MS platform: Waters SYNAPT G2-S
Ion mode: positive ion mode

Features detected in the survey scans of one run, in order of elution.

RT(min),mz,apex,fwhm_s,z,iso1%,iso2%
6.85,172.127,1.7e2,27,-,-,-
6.88,219.051,3.0e2,17,-,-,-
6.88,413.279,2.8e2,12,-,-,-
6.88,192.945,2.6e2,22,-,-,-
6.88,144.074,2.1e2,10,-,-,-
6.88,195.119,1.5e2,10,-,-,-
6.88,140.962,1.2e2,10,-,-,-
6.88,141.929,1.1e2,10,-,-,-
6.90,173.073,4.8e2,10,-,-,-
6.90,261.128,2.6e2,10,-,-,-
6.90,179.059,2.0e2,19,-,-,-
6.90,138.983,1.8e2,16,-,-,-
6.90,90.970,1.6e2,11,-,-,-
6.90,118.060,1.5e2,10,-,-,-
6.90,170.089,1.5e2,8,-,-,-
6.94,187.088,1.7e2,8,-,-,-
6.94,231.095,1.2e2,5,-,-,-
6.94,77.031,9.9e1,12,-,-,-
6.96,158.091,4.2e2,7,-,-,-
6.96,140.992,2.0e2,7,-,-,-
6.96,285.295,1.6e2,7,-,-,-
6.96,415.261,1.6e2,11,-,-,-
6.96,130.058,1.4e2,10,-,-,-
6.97,301.076,4.6e2,20,-,-,-
6.97,105.026,9.6e1,9,-,-,-
6.98,245.132,3.4e2,13,-,-,-
6.98,293.108,2.4e2,16,-,-,-
6.98,145.028,1.7e2,11,-,-,-
6.98,114.958,1.7e2,13,-,-,-
7.00,214.916,3.6e2,3,-,-,-
7.00,111.962,3.3e2,7,-,-,-
7.00,197.124,3.1e2,6,-,-,-
7.00,150.122,2.9e2,12,-,-,-
7.00,183.106,2.8e2,6,-,-,-
7.00,190.927,2.8e2,11,-,-,-
7.00,429.244,2.5e2,7,-,-,-
7.00,236.165,2.1e2,10,-,-,-
7.00,247.890,2.0e2,7,-,-,-
7.00,208.940,1.8e2,12,-,-,-
7.00,384.273,1.4e2,8,-,-,-
7.00,105.946,1.3e2,11,-,-,-
7.01,171.143,4.7e2,7,-,-,-
7.01,281.098,2.7e2,9,-,-,-
7.01,367.267,2.0e2,30,-,-,-
7.02,334.223,3.1e2,4,-,-,-
7.02,124.080,2.3e2,36,-,-,-
7.02,164.122,1.1e2,7,-,-,-
7.04,259.148,4.2e2,16,-,-,-
7.04,138.956,2.7e2,10,-,-,-
7.04,135.983,2.2e2,7,-,-,-
7.04,90.969,2.1e2,12,-,-,-
7.04,119.078,1.5e2,4,-,-,-
7.04,225.107,1.4e2,31,-,-,-
7.05,149.018,4.2e2,5,-,-,-
7.05,384.267,2.8e2,15,-,-,-
7.05,219.049,2.2e2,12,-,-,-
7.05,192.138,2.0e2,11,-,-,-
7.07,199.089,4.4e2,15,-,-,-
7.07,151.916,3.4e2,4,-,-,-
7.07,174.143,2.2e2,15,-,-,-
7.07,148.034,2.1e2,7,-,-,-
7.07,138.965,2.1e2,21,-,-,-
7.07,187.121,1.5e2,5,-,-,-
7.07,89.052,1.3e2,4,-,-,-
7.08,91.047,2.7e2,13,-,-,-
7.08,117.928,1.7e2,13,-,-,-
7.08,186.997,1.1e2,6,-,-,-
7.10,192.943,4.2e2,8,-,-,-
7.10,268.908,3.3e2,7,-,-,-
7.10,222.956,2.6e2,25,-,-,-
7.10,127.973,2.2e2,9,-,-,-
7.10,172.969,1.9e2,9,-,-,-
7.10,183.090,1.8e2,6,-,-,-
7.10,130.058,1.3e2,10,-,-,-
7.10,307.859,1.3e2,14,-,-,-
7.11,503.315,4.8e2,5,-,-,-
7.11,170.974,2.1e2,9,-,-,-
7.11,281.093,1.8e2,7,-,-,-
7.11,114.958,1.8e2,19,-,-,-
7.11,216.095,1.6e2,11,-,-,-
7.15,144.977,3.5e2,6,-,-,-
7.15,199.176,2.1e2,19,-,-,-
7.17,116.969,4.1e2,9,-,-,-
7.17,273.130,1.2e2,16,-,-,-
7.18,231.116,2.4e2,9,-,-,-
7.18,112.960,9.3e1,10,-,-,-
7.19,184.880,3.8e2,7,-,-,-
7.19,157.996,1.9e2,28,-,-,-
7.21,230.887,3.5e2,23,-,-,-
7.21,95.966,2.0e2,15,-,-,-
7.21,172.108,1.8e2,10,-,-,-
7.21,175.106,1.6e2,7,-,-,-
7.22,216.125,3.3e2,12,-,-,-
7.22,131.923,2.8e2,12,-,-,-
7.22,367.266,2.0e2,17,-,-,-
7.22,118.059,1.7e2,8,-,-,-
7.22,146.975,1.7e2,8,-,-,-
7.22,169.083,1.6e2,9,-,-,-
7.24,125.979,4.2e2,12,-,-,-
7.24,140.061,3.2e2,4,-,-,-
7.24,547.345,3.1e2,5,1,52,-
7.24,277.098,3.1e2,9,-,-,-
7.24,279.864,2.4e2,13,-,-,-
7.24,214.139,1.8e2,18,-,-,-
7.24,118.079,1.7e2,17,-,-,-
7.25,312.323,3.6e2,10,-,-,-
7.25,151.916,3.4e2,6,-,-,-
7.25,115.957,2.9e2,9,-,-,-
7.25,273.164,1.8e2,11,-,-,-
7.25,136.925,1.5e2,21,-,-,-
7.25,138.985,1.2e2,10,-,-,-
7.25,250.951,1.1e2,5,-,-,-
7.27,209.924,3.2e2,20,-,-,-
7.27,318.228,2.2e2,6,-,-,-
7.27,195.120,1.2e2,9,-,-,-
7.27,105.027,1.1e2,13,-,-,-
7.27,140.087,9.0e1,6,-,-,-
7.28,231.120,1.4e2,10,-,-,-
7.30,302.080,1.9e2,8,-,-,-
7.30,236.936,1.7e2,8,-,-,-
7.30,170.924,1.6e2,9,-,-,-
7.30,109.962,1.4e2,9,-,-,-
7.30,241.882,1.4e2,17,-,-,-
7.30,165.086,1.4e2,11,-,-,-
7.31,181.927,3.4e2,10,-,-,-
7.31,114.963,2.9e2,9,-,-,-
7.31,192.142,2.7e2,15,-,-,-
7.31,293.106,2.1e2,11,-,-,-
7.33,261.128,2.6e2,15,-,-,-
7.33,429.246,2.3e2,18,-,-,-
7.33,99.962,2.2e2,23,-,-,-
7.33,144.075,1.9e2,10,-,-,-
7.33,92.960,1.5e2,23,-,-,-
7.37,608.408,4.4e2,9,-,-,-
7.37,219.051,3.5e2,29,-,-,-
7.37,184.108,3.5e2,12,-,-,-
7.37,124.949,2.3e2,9,-,-,-
7.38,413.273,4.2e2,13,-,-,-
7.38,199.145,3.8e2,14,-,-,-
7.38,163.033,2.9e2,44,-,-,-
7.38,114.085,2.2e2,11,-,-,-
7.38,127.972,1.9e2,10,-,-,-
7.38,281.100,1.9e2,11,-,-,-
7.38,119.079,1.2e2,10,-,-,-
7.40,118.058,2.0e2,9,-,-,-
7.40,140.955,1.9e2,12,-,-,-
7.40,272.875,1.7e2,9,-,-,-
7.41,164.137,1.7e2,9,-,-,-
7.43,944.375,3.0e2,5,-,-,-
7.43,181.103,2.9e2,10,-,-,-
7.43,102.947,1.3e2,8,-,-,-
7.44,111.962,2.8e2,5,-,-,-
7.44,366.140,2.2e2,17,-,-,-
7.44,255.118,1.8e2,10,-,-,-
7.44,222.123,1.8e2,11,-,-,-
7.44,130.057,1.5e2,10,-,-,-
7.46,289.161,5.0e2,9,-,-,-
7.46,135.986,2.1e2,13,-,-,-
7.46,273.130,1.6e2,9,-,-,-
7.47,188.159,5.1e2,9,-,-,-
7.47,192.942,3.5e2,27,-,-,-
7.47,98.980,2.4e2,8,-,-,-
7.47,192.142,2.1e2,4,-,-,-
7.48,312.325,3.3e2,11,-,-,-
7.48,525.303,3.0e2,12,-,-,-
7.48,114.965,2.1e2,6,-,-,-
7.48,174.123,2.1e2,17,-,-,-
7.50,138.965,3.3e2,5,-,-,-
7.50,133.095,2.2e2,6,-,-,-
7.50,177.121,2.1e2,18,-,-,-
7.51,149.018,3.8e2,30,-,-,-
7.51,161.006,3.3e2,24,-,-,-
7.51,130.001,2.7e2,8,-,-,-
7.51,130.059,1.8e2,8,-,-,-
7.51,172.973,1.7e2,8,-,-,-
7.53,158.185,4.2e2,6,-,-,-
7.53,696.461,3.2e2,4,-,-,-
7.53,172.127,2.3e2,13,-,-,-
7.54,170.091,3.4e2,13,-,-,-
7.58,284.296,4.0e2,13,-,-,-
7.61,179.059,2.7e2,33,-,-,-
7.61,167.913,2.4e2,17,-,-,-
7.61,199.175,2.0e2,21,-,-,-
7.61,208.939,1.8e2,45,-,-,-
7.64,174.143,3.8e2,19,-,-,-
7.64,115.958,2.4e2,24,-,-,-
7.64,293.110,1.7e2,16,-,-,-
7.66,201.883,3.0e2,18,-,-,-
7.66,192.945,2.9e2,18,-,-,-
7.66,209.111,1.9e2,11,-,-,-
7.66,302.078,1.7e2,20,-,-,-
7.66,158.091,1.5e2,14,-,-,-
7.69,195.909,5.1e2,21,-,-,-
7.69,131.943,3.1e2,18,-,-,-
7.69,204.112,2.6e2,24,-,-,-
7.72,172.128,2.6e2,20,-,-,-
7.72,171.095,2.4e2,18,-,-,-
7.78,301.057,2.9e2,11,-,-,-
7.78,197.044,2.1e2,13,-,-,-
7.81,291.111,4.2e2,18,-,-,-
7.81,105.946,3.1e2,11,-,-,-
7.81,367.266,2.0e2,17,-,-,-
7.81,161.073,1.6e2,13,-,-,-
7.84,214.915,4.3e2,23,-,-,-
7.84,131.924,2.1e2,20,-,-,-
7.84,114.085,2.1e2,30,-,-,-
7.84,267.152,1.9e2,9,-,-,-
7.88,92.959,2.2e2,19,-,-,-
7.88,172.973,1.4e2,13,-,-,-
7.91,142.960,4.1e2,31,-,-,-
7.91,281.051,3.0e2,16,-,-,-
7.91,195.096,1.4e2,21,-,-,-
7.93,89.933,4.4e2,19,-,-,-
7.93,111.962,1.6e2,12,-,-,-
7.95,135.074,4.0e2,13,-,-,-
7.95,219.050,2.7e2,14,-,-,-
7.95,225.107,1.9e2,24,-,-,-
7.95,170.973,1.7e2,35,-,-,-
7.95,121.095,1.7e2,21,-,-,-
7.99,271.152,4.0e2,24,-,-,-
7.99,214.137,2.8e2,30,-,-,-
7.99,168.993,1.2e2,18,-,-,-
7.99,107.078,1.2e2,12,-,-,-
8.01,237.167,4.4e2,17,-,-,-
8.01,114.962,3.1e2,29,-,-,-
8.01,192.938,2.2e2,15,-,-,-
8.01,284.056,1.8e2,7,-,-,-
8.02,190.929,4.4e2,23,-,-,-
8.02,149.090,2.1e2,10,-,-,-
8.02,146.974,1.8e2,16,-,-,-
8.07,194.113,5.0e2,6,-,-,-
8.07,170.090,3.0e2,25,-,-,-
8.07,135.986,2.7e2,78,-,-,-
8.07,171.057,2.7e2,10,-,-,-
8.07,241.882,2.7e2,25,-,-,-
8.07,125.089,2.5e2,13,-,-,-
8.07,192.142,2.1e2,21,-,-,-
8.07,97.955,1.7e2,15,-,-,-
8.10,269.134,4.0e2,12,-,-,-
8.10,209.923,2.3e2,22,-,-,-
8.12,102.006,4.5e2,41,-,-,-
8.12,273.108,4.1e2,10,-,-,-
8.12,140.989,2.1e2,16,-,-,-
8.14,192.943,4.4e2,8,-,-,-
8.16,145.029,2.0e2,15,-,-,-
8.16,135.110,1.7e2,21,-,-,-
8.20,235.045,4.1e2,12,-,-,-
8.20,140.062,3.4e2,50,-,-,-
8.20,124.080,2.2e2,20,-,-,-
8.20,222.956,1.8e2,9,-,-,-
8.20,97.984,1.7e2,35,-,-,-
8.20,137.090,1.7e2,9,-,-,-
8.20,109.962,1.6e2,13,-,-,-
8.22,119.079,4.6e2,8,-,-,-
8.22,140.991,3.8e2,20,-,-,-
8.22,144.075,2.7e2,13,-,-,-
8.22,131.079,2.3e2,8,-,-,-
8.22,222.123,2.1e2,6,-,-,-
8.22,366.144,1.3e2,13,-,-,-
8.24,114.965,2.2e2,10,-,-,-
8.24,163.069,2.0e2,12,-,-,-
8.24,158.955,2.0e2,10,-,-,-
8.24,151.105,1.5e2,28,-,-,-
8.27,111.961,2.5e2,13,-,-,-
8.29,219.053,4.0e2,14,-,-,-
8.29,127.025,3.3e2,10,-,-,-
8.29,172.971,2.6e2,21,-,-,-
8.29,301.160,1.9e2,9,-,-,-
8.29,97.955,1.8e2,15,-,-,-
8.31,284.297,3.8e2,16,-,-,-
8.31,144.096,2.8e2,5,-,-,-
8.31,151.916,2.7e2,58,-,-,-
8.31,98.977,2.1e2,10,-,-,-
8.33,161.054,3.5e2,15,-,-,-
8.33,138.982,3.3e2,52,-,-,-
8.33,179.060,2.8e2,16,-,-,-
8.33,255.156,2.3e2,22,-,-,-
8.33,216.126,2.0e2,7,-,-,-
8.35,345.191,2.9e2,30,-,-,-
8.35,280.990,1.2e2,7,-,-,-
8.36,162.086,2.7e2,12,-,-,-
8.36,317.051,2.6e2,62,-,-,-
8.36,131.944,1.8e2,19,-,-,-
8.36,149.090,1.5e2,13,-,-,-
8.41,271.151,4.5e2,12,-,-,-
8.41,176.925,2.4e2,18,-,-,-
8.41,179.085,1.4e2,23,-,-,-
8.41,222.957,1.3e2,12,-,-,-
8.44,156.036,4.6e2,10,-,-,-
8.44,174.143,2.0e2,14,-,-,-
8.44,89.064,1.1e2,12,-,-,-
8.47,111.036,2.4e2,13,-,-,-
8.47,135.075,1.9e2,12,-,-,-
8.47,235.130,1.7e2,10,-,-,-
8.47,167.911,1.4e2,12,-,-,-
8.49,163.070,3.1e2,9,-,-,-
8.49,429.246,2.8e2,18,-,-,-
8.49,77.031,2.8e2,6,-,-,-
8.49,243.156,2.5e2,9,-,-,-
8.49,139.106,1.7e2,7,-,-,-
8.49,92.959,1.5e2,29,-,-,-
8.51,258.053,3.4e2,7,-,-,-
8.51,153.084,2.7e2,9,-,-,-
8.51,102.948,1.7e2,18,-,-,-
8.52,97.953,2.8e2,14,-,-,-
8.52,109.093,2.4e2,6,-,-,-
8.54,239.120,3.2e2,22,-,-,-
8.54,133.095,2.1e2,20,-,-,-
8.54,172.128,2.0e2,36,-,-,-
8.54,117.927,1.2e2,13,-,-,-
8.56,94.958,3.7e2,8,-,-,-
8.56,287.182,2.8e2,10,-,-,-
8.56,217.080,1.9e2,9,-,-,-
8.56,135.073,1.6e2,5,-,-,-
8.59,276.198,2.3e2,23,-,-,-
8.59,223.128,1.6e2,20,-,-,-
8.64,118.025,4.7e2,20,-,-,-
8.64,236.980,4.3e2,11,-,-,-
8.64,265.139,3.8e2,12,-,-,-
8.64,156.883,2.6e2,17,-,-,-
8.64,135.014,2.4e2,8,-,-,-
8.66,127.025,3.2e2,24,-,-,-
8.66,104.063,1.7e2,11,-,-,-
8.66,211.092,1.7e2,16,-,-,-
8.68,214.912,3.1e2,10,-,-,-
8.68,208.939,2.0e2,25,-,-,-
8.68,313.906,1.9e2,10,-,-,-
8.68,192.096,1.7e2,15,-,-,-
8.70,357.171,3.9e2,21,-,-,-
8.70,99.962,3.2e2,24,-,-,-
8.70,127.972,2.9e2,35,-,-,-
8.70,268.908,2.4e2,17,-,-,-
8.70,251.123,2.1e2,11,-,-,-
8.70,124.948,2.0e2,18,-,-,-
8.70,105.062,1.7e2,14,-,-,-
8.72,282.038,3.3e2,21,-,-,-
8.72,181.103,2.4e2,38,-,-,-
8.72,414.275,1.7e2,13,-,-,-
8.74,161.006,2.7e2,31,-,-,-
8.74,140.061,1.8e2,8,-,-,-
8.74,277.098,1.7e2,19,-,-,-
8.74,218.151,1.5e2,20,-,-,-
8.77,271.150,3.7e2,16,-,-,-
8.77,268.021,1.9e2,18,-,-,-
8.80,281.051,5.0e2,32,-,-,-
8.80,157.078,4.7e2,28,-,-,-
8.80,101.052,4.5e2,9,-,-,-
8.80,269.098,2.8e2,12,-,-,-
8.80,296.018,2.6e2,14,-,-,-
8.80,293.110,2.2e2,19,-,-,-
8.80,118.080,2.2e2,13,-,-,-
8.80,101.932,1.6e2,13,-,-,-
8.85,236.163,3.4e2,11,-,-,-
8.85,216.123,2.0e2,20,-,-,-
8.85,263.124,1.6e2,13,-,-,-
8.87,257.134,4.7e2,22,-,-,-
8.87,251.016,4.3e2,39,-,-,-
8.87,223.092,3.1e2,14,-,-,-
8.87,119.080,2.5e2,24,-,-,-
8.87,181.117,2.5e2,23,-,-,-
8.87,145.029,2.2e2,33,-,-,-
8.87,135.074,1.8e2,11,-,-,-
8.90,161.073,3.8e2,29,-,-,-
8.90,143.953,2.4e2,66,-,-,-
8.90,92.959,2.4e2,24,-,-,-
8.90,102.947,2.1e2,17,-,-,-
8.90,149.017,2.1e2,20,-,-,-
8.90,201.883,2.0e2,16,-,-,-
8.92,179.083,3.4e2,25,-,-,-
8.92,182.186,2.7e2,13,-,-,-
8.92,199.143,1.8e2,18,-,-,-
8.94,312.327,3.7e2,43,-,-,-
8.94,274.170,2.4e2,8,-,-,-
8.94,171.114,1.6e2,20,-,-,-
8.96,235.129,3.6e2,29,-,-,-
8.96,135.110,3.4e2,16,-,-,-
8.96,111.962,2.9e2,35,-,-,-
8.96,167.912,2.4e2,27,-,-,-
8.98,249.145,4.6e2,10,-,-,-
8.98,139.032,4.0e2,9,-,-,-
8.98,99.505,3.2e2,21,-,-,-
8.98,163.106,2.9e2,13,-,-,-
8.98,179.066,2.3e2,11,-,-,-
8.98,237.144,2.0e2,16,-,-,-
8.98,218.925,1.5e2,12,-,-,-
9.03,232.887,1.1e2,9,-,-,-
9.05,487.207,4.3e2,11,-,-,-
9.05,329.136,2.4e2,12,-,-,-
9.05,206.185,2.0e2,12,-,-,-
9.05,167.102,1.6e2,21,-,-,-
9.05,105.062,1.5e2,9,-,-,-
9.05,401.221,1.4e2,10,-,-,-
9.06,105.947,3.6e2,17,-,-,-
9.06,97.954,2.8e2,15,-,-,-
9.06,88.995,1.8e2,9,-,-,-
9.08,172.972,4.5e2,15,-,-,-
9.08,315.265,4.0e2,5,-,-,-
9.08,236.166,4.0e2,3,-,-,-
9.08,209.112,3.2e2,27,-,-,-
9.08,114.084,2.7e2,4,-,-,-
